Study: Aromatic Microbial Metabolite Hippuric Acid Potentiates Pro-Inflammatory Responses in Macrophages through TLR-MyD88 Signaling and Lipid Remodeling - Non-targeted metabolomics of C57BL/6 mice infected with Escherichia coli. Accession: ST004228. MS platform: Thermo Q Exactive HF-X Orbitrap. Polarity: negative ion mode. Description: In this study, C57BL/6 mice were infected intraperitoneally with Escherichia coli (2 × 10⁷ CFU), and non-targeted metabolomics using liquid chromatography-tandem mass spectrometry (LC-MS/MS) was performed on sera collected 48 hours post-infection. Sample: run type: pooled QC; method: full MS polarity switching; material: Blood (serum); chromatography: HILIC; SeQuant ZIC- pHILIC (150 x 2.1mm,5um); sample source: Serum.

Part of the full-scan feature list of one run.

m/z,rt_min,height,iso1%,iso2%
91.7774,8.42,5.0e5,-,-
153.0169,8.42,4.8e5,-,-
91.7784,8.42,4.4e5,-,-
205.0354,8.42,3.3e5,-,-
444.0867,8.42,3.0e5,-,-
379.0693,8.42,2.9e5,-,-
148.9911,8.42,2.7e5,-,-
79.9574,8.44,9.5e5,-,-
156.9460,8.44,5.3e5,-,-
83.0139,8.44,4.3e5,-,-
307.0844,8.44,2.5e5,-,-
381.1018,8.44,2.4e5,-,-
173.0455,8.44,2.0e5,-,-
87.0088,8.45,3.9e6,-,-
138.0196,8.45,3.4e6,-,-
174.9567,8.45,2.3e6,-,-
193.0354,8.45,6.5e5,-,-
595.7723,8.45,5.6e5,76,-
174.8988,8.45,3.2e5,-,-
172.9009,8.45,2.9e5,-,-
218.0332,8.45,2.6e5,-,-
132.0666,8.45,2.4e5,-,-
119.0349,8.47,3.9e6,-,-
239.1151,8.47,2.6e6,9,-
242.0519,8.47,1.2e6,-,-
123.9960,8.47,4.4e5,-,-
605.1750,8.47,3.6e5,24,-
265.1480,8.47,2.7e5,-,-
419.1788,8.47,2.3e5,-,-
281.0274,8.47,2.1e5,-,-
335.0955,8.49,1.4e6,-,-
424.1149,8.49,7.5e5,-,-
206.0105,8.49,5.1e5,-,-
514.1023,8.49,2.9e5,-,-
143.0714,8.49,2.7e5,-,-
271.0042,8.51,3.2e6,5,-
84.0091,8.51,2.1e6,-,-
87.0451,8.51,1.8e6,-,-
299.0538,8.51,6.0e5,-,-
218.0105,8.51,2.8e5,-,-
286.9781,8.51,2.4e5,-,-
177.0405,8.51,2.3e5,-,-
125.0130,8.53,3.3e5,-,-
521.0339,8.53,3.3e5,-,-
124.0173,8.55,1.4e6,-,-
306.1003,8.55,2.2e5,-,-
304.0809,8.57,2.1e5,-,-
624.0671,8.58,7.5e5,-,-
303.1250,8.58,4.2e5,-,-
143.0349,8.60,4.2e6,-,-
111.9472,8.60,2.1e6,-,-
499.0521,8.60,1.8e6,11,18
749.0823,8.60,7.3e5,14,32
127.0063,8.60,4.8e5,-,-
90.0277,8.60,4.7e5,-,-
106.9808,8.60,4.7e5,-,-
74.0247,8.60,2.8e5,-,-
261.1497,8.60,2.1e5,-,-
123.0616,8.62,1.1e6,-,-
123.6063,8.62,5.1e5,-,-
124.4104,8.62,4.8e5,-,-
80.9652,8.62,4.5e5,-,-
76.0186,8.62,3.5e5,-,-
250.0215,8.62,2.1e5,-,-
76.9700,8.64,9.5e5,-,-
874.0979,8.64,5.5e5,39,27
78.9590,8.64,3.7e5,-,-
189.0769,8.64,2.9e5,-,-
171.0064,8.66,2.6e6,-,-
318.0960,8.66,2.4e6,11,-
125.0044,8.66,2.1e6,-,-
256.0957,8.66,1.5e6,-,-
197.0221,8.66,1.2e6,-,-
328.1169,8.66,5.6e5,-,-
506.1250,8.66,3.1e5,-,-
188.0565,8.66,2.4e5,-,-
304.0608,8.66,2.2e5,-,-
124.0100,8.68,4.1e6,-,-
87.0088,8.68,3.3e6,-,-
381.1105,8.68,3.2e6,10,-
124.0107,8.68,2.4e6,-,-
124.0121,8.68,1.9e6,-,-
242.0801,8.68,1.7e6,9,-
492.1206,8.68,7.6e5,17,-
226.0487,8.68,6.4e5,-,-
436.1593,8.68,4.8e5,-,-
316.1167,8.68,3.5e5,-,-
246.0983,8.68,3.0e5,-,-
76.0193,8.68,2.4e5,-,-
213.1862,8.68,2.1e5,-,-
91.0221,8.70,3.8e6,-,-
124.0182,8.70,1.6e6,-,-
306.0668,8.70,1.4e6,16,-
117.0193,8.70,7.5e5,-,-
81.9531,8.70,5.6e5,-,-
107.0349,8.70,3.4e5,-,-
491.1242,8.70,2.3e5,-,-
127.0763,8.70,2.0e5,-,-
138.0196,8.72,3.4e6,-,-
225.0618,8.72,5.2e5,-,-
123.9904,8.72,3.7e5,-,-
97.0294,8.72,3.1e5,-,-
124.0306,8.72,3.0e5,-,-
123.9868,8.72,2.2e5,-,-
125.0176,8.73,3.0e6,-,-
131.0349,8.73,2.3e6,5,-
114.0277,8.73,1.3e6,15,-
382.0484,8.73,7.2e5,-,-
125.0133,8.73,4.5e5,-,-
85.0295,8.75,2.8e6,5,-
72.9931,8.75,1.8e6,-,-
95.0138,8.75,1.5e6,-,-
149.0455,8.75,1.2e6,-,-
353.0961,8.75,5.3e5,-,-
382.1041,8.75,3.4e5,-,-
226.0570,8.75,2.1e5,-,-
130.0509,8.77,2.2e6,8,-
116.9285,8.77,1.9e6,-,-
277.0589,8.77,9.9e5,-,-
112.0166,8.77,8.2e5,-,-
125.0242,8.77,6.9e5,-,-
83.0139,8.77,4.9e5,-,-
387.1654,8.77,4.5e5,-,-
307.1149,8.77,4.0e5,-,-
408.1451,8.77,2.4e5,-,-
125.0177,8.79,4.1e6,5,4
202.0722,8.79,2.0e6,7,-
228.0814,8.79,9.9e5,17,-
98.0069,8.79,4.9e5,-,-
555.1550,8.79,3.9e5,39,-
232.0828,8.79,2.5e5,-,-
401.0760,8.79,2.4e5,-,-
115.0764,8.81,2.4e6,-,-
546.1733,8.81,1.4e6,-,-
383.1005,8.81,1.4e6,16,-
99.0087,8.81,7.2e5,-,-
268.1039,8.81,4.2e5,-,-
359.1510,8.81,2.8e5,-,-
385.1163,8.81,2.6e5,-,-
370.1133,8.81,2.3e5,-,-
554.1589,8.81,2.1e5,-,-
267.0723,8.83,6.9e5,-,-
261.1318,8.83,4.6e5,-,-
205.0525,8.83,3.0e5,-,-
131.0591,8.83,2.9e5,-,-
188.0929,8.83,2.3e5,-,-
117.0921,8.83,2.2e5,-,-
307.0844,8.85,2.2e5,-,-
118.9805,8.85,2.1e5,-,-
309.1094,8.86,1.1e6,-,-
108.0124,8.86,8.0e5,-,-
112.0516,8.86,8.0e5,-,-
392.2015,8.86,3.8e5,-,-
92.0475,8.86,3.8e5,-,-
444.0865,8.86,2.4e5,-,-
116.9285,8.88,3.3e6,-,-
283.1138,8.88,3.2e6,8,-
283.0300,8.88,2.5e6,6,3
445.0830,8.88,1.3e6,11,-
194.9058,8.88,1.1e6,-,-
341.1502,8.88,8.3e5,-,-
282.0336,8.88,5.5e5,-,-
463.0938,8.88,4.6e5,-,-
299.0877,8.88,2.5e5,-,-
175.0612,8.88,2.2e5,-,-
520.1571,8.88,2.2e5,-,-
138.0196,8.90,3.3e6,-,-
145.0618,8.90,1.5e6,-,-
85.0295,8.90,1.3e6,-,-
278.9814,8.90,1.2e6,-,-
261.0382,8.90,9.9e5,7,-
360.0111,8.90,9.5e5,-,-
189.0881,8.90,4.8e5,-,-
187.0612,8.90,4.4e5,-,-
379.0692,8.90,4.1e5,-,-
212.0653,8.90,3.9e5,-,-
117.9287,8.90,3.1e5,-,-
152.0441,8.90,2.3e5,-,-
304.0275,8.90,2.1e5,-,-
288.0760,8.92,2.5e6,9,4
121.0295,8.92,2.3e6,-,-
108.0124,8.92,2.2e6,-,-
261.0640,8.92,2.9e5,-,-
110.9852,8.92,2.5e5,-,-
187.1088,8.92,2.4e5,-,-
87.0088,8.94,4.1e6,-,-
209.0304,8.94,1.8e6,7,-
111.0087,8.94,7.7e5,-,-
438.9847,8.94,5.3e5,-,-
397.0797,8.94,4.3e5,-,-
281.9777,8.94,4.0e5,-,-
291.0489,8.94,2.3e5,-,-
337.0779,8.94,2.0e5,-,-
145.0507,8.96,1.1e6,-,-
172.9579,8.96,8.0e5,-,-
192.0232,8.96,4.4e5,-,-
158.9520,8.96,3.9e5,-,-
377.0023,8.96,3.1e5,-,-
297.9728,8.96,2.3e5,-,-
91.0221,8.98,3.9e6,-,-
194.9059,8.98,3.3e6,-,-
84.0091,8.98,2.1e6,-,-
166.0179,8.98,1.7e6,-,-
272.8834,8.98,6.6e5,-,-
195.9059,8.98,4.8e5,-,-
390.9817,8.98,3.2e5,-,-
325.1255,9.00,2.6e6,13,-
128.0353,9.00,2.3e6,-,-
710.8180,9.00,1.3e6,80,-
175.0248,9.00,8.1e5,-,-
99.0451,9.00,4.2e5,-,-
372.9710,9.00,2.7e5,-,-
232.9248,9.00,2.5e5,-,-
239.0650,9.00,2.4e5,-,-
276.0637,9.00,2.3e5,-,-
127.0513,9.01,2.7e6,-,-
101.0608,9.01,2.2e6,-,-
217.0831,9.01,2.0e6,8,-
146.0458,9.01,1.6e6,-,-
286.0029,9.01,1.5e6,11,5
167.0438,9.01,1.0e6,-,-
473.5423,9.01,5.1e5,62,-
138.0197,9.03,3.6e6,-,-
157.1234,9.03,2.9e6,-,-
116.0353,9.03,2.2e5,-,-
397.0047,9.03,2.2e5,-,-
319.0272,9.05,1.8e6,-,-
306.0767,9.05,5.8e5,15,-
145.0571,9.05,5.0e5,-,-
340.0675,9.05,4.8e5,-,-
492.1455,9.05,3.7e5,-,-
145.0547,9.05,2.7e5,-,-
506.0450,9.05,2.2e5,-,-
91.0221,9.07,3.7e6,-,-
84.0091,9.07,2.4e6,-,-
147.0427,9.07,1.4e6,-,-
356.1500,9.07,8.1e5,12,5
481.1646,9.07,4.4e5,-,-
329.0871,9.07,3.4e5,-,-
244.9872,9.07,3.1e5,-,-
182.9867,9.07,2.4e5,-,-
214.0488,9.07,2.1e5,-,-
291.1313,9.09,3.9e6,11,-
152.0597,9.09,3.1e6,-,-
131.0008,9.09,5.8e5,-,-
107.0251,9.09,3.1e5,-,-
200.9974,9.09,2.9e5,-,-
345.0236,9.09,2.4e5,-,-
115.0764,9.11,2.1e6,-,-
87.0088,9.11,2.0e6,-,-
87.0452,9.11,1.6e6,-,-
101.0720,9.11,7.2e5,-,-
493.1204,9.11,6.0e5,-,-
125.0356,9.11,5.0e5,-,-
284.9913,9.11,3.3e5,-,-
144.0669,9.11,3.0e5,-,-
459.1701,9.11,2.9e5,-,-
144.5545,9.11,2.8e5,-,-
145.5720,9.11,2.6e5,-,-
199.0378,9.11,2.3e5,-,-
138.0197,9.13,3.6e6,-,-
157.1234,9.13,3.0e6,-,-
151.0626,9.13,2.9e6,-,-
121.0295,9.13,2.4e6,-,-
263.0093,9.13,1.6e6,6,-
89.0244,9.13,1.3e6,-,-
115.9207,9.13,5.9e5,-,-
71.0138,9.13,3.5e5,-,-
327.0130,9.13,2.9e5,-,-
134.0490,9.13,2.8e5,-,-
423.0014,9.13,2.5e5,-,-
439.8593,9.13,2.4e5,-,-
495.1156,9.13,2.1e5,-,-
84.0091,9.14,2.4e6,-,-
660.2937,9.14,3.9e5,-,-
205.1598,9.14,2.6e5,-,-
231.0623,9.14,2.2e5,-,-
174.9567,9.16,2.4e6,-,-
314.0972,9.16,1.5e6,12,-
76.9701,9.16,9.4e5,-,-
336.8986,9.16,6.1e5,29,17
103.9989,9.16,6.0e5,-,-
107.0665,9.16,4.7e5,-,-
151.0563,9.16,4.1e5,-,-
336.0792,9.16,3.4e5,-,-
129.0323,9.16,3.1e5,-,-
348.0349,9.16,2.7e5,-,-
151.0626,9.18,2.7e6,-,-
146.0584,9.18,6.1e5,-,-
146.0494,9.18,5.4e5,-,-
315.0812,9.18,5.3e5,-,-
252.0184,9.18,3.6e5,-,-
188.1041,9.18,3.6e5,-,-
103.0531,9.18,3.4e5,-,-
146.0504,9.18,2.9e5,-,-
245.9712,9.18,2.8e5,-,-
357.1339,9.18,2.4e5,-,-
89.0244,9.20,1.4e6,-,-
158.9519,9.20,1.1e6,-,-
173.0567,9.20,1.1e6,7,-
155.0350,9.20,7.4e5,-,-
320.0112,9.20,3.7e5,-,-
240.0008,9.20,3.1e5,-,-
261.0728,9.20,2.9e5,-,-
200.0565,9.20,2.8e5,-,-
190.0180,9.20,2.4e5,-,-
175.0472,9.20,2.2e5,-,-
247.0936,9.22,1.1e6,11,-
168.0278,9.22,3.9e5,-,-
243.0623,9.22,3.0e5,-,-
204.0513,9.22,2.8e5,-,-
194.9059,9.24,3.6e6,-,-
138.0197,9.24,3.1e6,-,-
227.0440,9.24,8.4e5,-,-
272.8834,9.24,7.5e5,-,-
228.0280,9.24,7.3e5,-,-
195.9059,9.24,5.6e5,-,-
249.0260,9.24,3.4e5,-,-
250.0100,9.24,3.3e5,-,-
896.9067,9.24,3.3e5,105,-
193.0354,9.26,7.1e5,-,-
261.0382,9.26,2.5e5,-,-
340.9032,9.28,7.0e5,-,-
213.0283,9.28,3.5e5,-,-
113.0356,9.28,3.1e5,-,-
114.0196,9.28,2.3e5,-,-
267.0723,9.28,2.3e5,-,-
159.0299,9.29,3.2e6,-,-
96.9697,9.29,1.7e6,-,-
260.0235,9.29,1.3e6,-,-
124.0403,9.29,9.6e5,-,-
292.0628,9.29,5.4e5,-,-
262.9259,9.29,3.8e5,-,-
160.9489,9.29,3.4e5,-,-
135.0451,9.29,2.8e5,-,-
235.0103,9.29,2.1e5,-,-
157.1234,9.31,2.5e6,-,-
115.0764,9.31,2.1e6,-,-
258.8774,9.31,8.3e5,-,-
223.9232,9.31,5.9e5,-,-
140.9415,9.31,5.3e5,-,-
273.0019,9.31,2.2e5,-,-
262.9161,9.31,2.2e5,-,-
204.9130,9.33,3.3e6,-,-
138.0197,9.33,3.1e6,-,-
286.8951,9.33,2.0e6,-,-
244.9388,9.33,1.1e6,-,-
326.8973,9.33,5.7e5,14,-
300.9010,9.33,4.9e5,-,-
360.8679,9.33,4.9e5,20,-
194.8793,9.33,3.6e5,-,-
283.8900,9.33,3.5e5,-,-
346.8618,9.33,2.6e5,-,-
244.9052,9.33,2.3e5,-,-
282.8904,9.35,3.7e6,-,-
129.0194,9.35,3.6e6,-,-
84.0091,9.35,2.6e6,-,-
184.9387,9.35,1.4e6,-,-
85.0295,9.35,1.1e6,-,-
240.9342,9.35,5.8e5,-,-
181.9002,9.35,5.3e5,12,-
224.9204,9.35,3.7e5,-,-
266.9208,9.35,3.2e5,-,-
82.9790,9.35,3.1e5,-,-
178.9055,9.35,2.8e5,-,-
248.9200,9.35,2.5e5,-,-
318.0126,9.35,2.2e5,-,-
182.0589,9.35,2.1e5,-,-
284.8872,9.35,2.0e5,-,-
318.9115,9.37,3.7e5,-,-
162.8894,9.37,2.9e5,-,-
348.8903,9.37,2.0e5,-,-
115.0400,9.39,1.8e6,-,-
296.0381,9.39,4.0e5,-,-
400.8700,9.39,2.1e5,-,-
147.0299,9.41,3.8e6,-,-
157.1235,9.41,2.8e6,-,-
214.0488,9.41,2.7e6,5,-
143.1077,9.41,2.6e6,-,-
131.0350,9.41,2.3e6,4,-
296.8962,9.41,1.7e6,-,-
130.0509,9.41,5.4e5,-,-
242.0437,9.41,5.3e5,-,-
241.0121,9.41,4.5e5,-,-
282.9682,9.41,3.8e5,-,-
392.8844,9.41,3.7e5,21,-
218.9189,9.41,3.4e5,-,-
374.8736,9.41,3.1e5,25,18
418.8807,9.41,2.5e5,-,-
616.1331,9.41,2.5e5,30,-
297.8958,9.41,2.3e5,-,-
315.9063,9.41,2.3e5,-,-
314.9070,9.43,1.6e6,-,-
332.9175,9.43,1.5e6,13,9
283.1049,9.43,9.8e5,12,-
76.9701,9.43,9.7e5,-,-
254.9401,9.43,9.0e5,-,-
258.9919,9.43,8.0e5,11,-
237.9291,9.43,6.5e5,20,-
563.2214,9.43,5.3e5,41,-
